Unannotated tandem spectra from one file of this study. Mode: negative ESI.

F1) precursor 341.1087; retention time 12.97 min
100.982: 8, 113.015: 16, 118.962: 10, 130.944: 5, 143.006: 19, 161.051: 19, 178.989: 100

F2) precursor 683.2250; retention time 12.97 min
341.218: 100

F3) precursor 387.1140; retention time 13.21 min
341.167: 100

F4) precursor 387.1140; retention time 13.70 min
341.169: 100

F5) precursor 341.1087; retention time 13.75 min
100.938: 4, 112.998: 22, 118.926: 17, 124.905: 3, 130.962: 8, 142.893: 32, 148.937: 10, 160.975: 28,
179.012: 100, 191.073: 16, 237.071: 37, 261.113: 6, 281.108: 3, 323.247: 19

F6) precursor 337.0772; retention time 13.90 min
277.078: 100

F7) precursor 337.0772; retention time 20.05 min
156.913: 2, 277.100: 100

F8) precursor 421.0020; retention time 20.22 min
190.992: 100

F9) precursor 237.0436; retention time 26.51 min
74.951: 3, 136.893: 100

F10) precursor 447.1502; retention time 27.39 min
233.094: 3, 293.139: 43, 353.192: 6, 429.152: 100

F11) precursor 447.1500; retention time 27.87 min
233.144: 2, 293.052: 43, 353.243: 4, 429.156: 100

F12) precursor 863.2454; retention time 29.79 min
431.233: 100

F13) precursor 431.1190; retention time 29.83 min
136.992: 100, 137.992: 7, 160.917: 2, 178.988: 10, 191.044: 4, 268.975: 3, 281.137: 2, 293.229: 4,
299.064: 23, 300.116: 2, 311.054: 5, 387.170: 3

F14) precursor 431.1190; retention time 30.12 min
136.998: 100, 142.977: 3, 156.912: 3, 178.977: 7, 191.055: 3, 277.144: 5, 281.114: 3, 293.120: 7,
299.172: 18, 311.170: 5, 319.048: 3, 337.135: 14, 413.186: 3

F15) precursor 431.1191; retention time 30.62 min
138.979: 4, 140.893: 3, 143.025: 3, 150.883: 3, 156.948: 18, 159.035: 3, 160.984: 6, 174.936: 12,
200.978: 3, 203.030: 2, 216.989: 23, 259.062: 9, 275.019: 2, 277.107: 51, 301.107: 3, 319.083: 29,
337.128: 100, 369.237: 5, 371.194: 2, 385.224: 3, 413.143: 16

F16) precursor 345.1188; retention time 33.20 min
299.124: 100

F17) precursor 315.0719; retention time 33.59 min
109.014: 3, 135.053: 3, 153.003: 100

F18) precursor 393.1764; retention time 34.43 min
112.980: 2, 118.986: 4, 143.052: 4, 161.055: 5, 179.050: 52, 347.148: 100, 375.281: 4

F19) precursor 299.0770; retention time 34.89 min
92.978: 3, 136.932: 100

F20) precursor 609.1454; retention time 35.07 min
369.145: 11, 399.156: 14, 429.202: 4, 471.214: 4, 489.192: 100, 501.231: 2, 519.197: 25, 531.317: 2,
591.294: 6

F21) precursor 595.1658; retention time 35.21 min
355.195: 100, 367.214: 2, 385.305: 75, 397.237: 3, 415.273: 27, 445.293: 2, 457.181: 21, 469.294: 2,
475.255: 72, 487.259: 14, 505.235: 26, 559.295: 2, 577.263: 18

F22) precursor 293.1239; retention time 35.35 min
84.915: 2, 88.924: 3, 100.892: 5, 112.968: 7, 118.897: 4, 130.971: 100, 143.054: 3, 173.021: 7

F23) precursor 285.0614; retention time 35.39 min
152.929: 100

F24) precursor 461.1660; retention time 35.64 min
146.021: 4, 161.021: 4, 163.965: 3, 179.132: 59, 415.072: 100

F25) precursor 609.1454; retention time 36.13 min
285.084: 15, 327.061: 3, 447.148: 100, 489.234: 14

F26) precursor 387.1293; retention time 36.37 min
113.086: 3, 124.978: 2, 142.923: 7, 158.973: 4, 161.027: 100, 163.108: 12, 176.969: 5, 182.992: 3,
203.028: 5, 225.141: 17, 254.985: 48, 293.145: 15, 341.230: 13, 369.289: 6

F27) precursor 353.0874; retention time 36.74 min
179.019: 4, 191.024: 100

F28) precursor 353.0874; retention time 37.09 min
179.068: 5, 191.006: 100

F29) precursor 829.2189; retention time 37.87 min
239.068: 3, 240.018: 4, 255.153: 6, 265.058: 2, 283.039: 13, 284.090: 10, 295.147: 3, 297.240: 3,
298.198: 11, 299.163: 98, 313.171: 17, 325.138: 4, 341.271: 10, 371.183: 3, 427.334: 4, 503.326: 3,
515.240: 5, 605.187: 9, 623.320: 100, 761.212: 3

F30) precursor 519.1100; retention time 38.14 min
243.117: 3, 271.158: 10, 285.100: 14, 286.119: 3, 299.154: 9, 300.134: 4, 314.122: 100, 315.112: 28,
329.144: 4, 357.194: 27, 459.140: 4

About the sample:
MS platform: LTQ-FT
